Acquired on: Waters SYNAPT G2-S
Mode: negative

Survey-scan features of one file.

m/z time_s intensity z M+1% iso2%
272.959 33 2.2e5 - - -
158.978 33 5.7e4 1 14 12
114.988 33 1.3e4 1 15 15
275.959 33 7.6e3 - - -
164.935 35 2.2e4 - - -
193.035 37 1.0e4 - - -
251.052 37 7.2e3 - - -
307.151 37 5.5e3 - - -
124.007 38 2.3e4 1 3 5
195.051 40 2.1e5 1 5 1
179.056 40 6.0e4 - - -
191.056 40 1.4e4 - - -
161.045 40 1.4e4 1 7 -
135.030 40 1.2e4 - - -
351.057 40 1.2e4 1 14 -
177.040 40 1.1e4 - - -
466.125 40 1.1e4 - - -
165.040 40 9.6e3 - - -
155.046 40 7.4e3 - - -
223.046 40 7.1e3 - - -
152.002 40 7.1e3 - - -
665.217 40 6.8e3 - - -
451.112 40 5.7e3 1 21 -
711.221 40 5.2e3 1 33 -
683.228 40 5.1e3 - - -
503.163 40 5.0e3 - - -
377.086 41 4.3e5 1 9 29
173.009 41 1.1e5 1 6 -
439.086 41 9.9e4 1 11 -
341.109 41 8.4e4 1 10 3
149.045 41 5.0e4 - - -
539.140 41 3.8e4 1 17 33
154.998 41 2.2e4 - - -
701.193 41 2.0e4 1 23 31
601.139 41 1.6e4 1 18 -
209.030 41 8.5e3 - - -
117.019 41 8.0e3 - - -
387.115 41 6.9e3 - - -
133.014 42 3.7e4 - - -
115.003 42 1.6e4 1 5 -
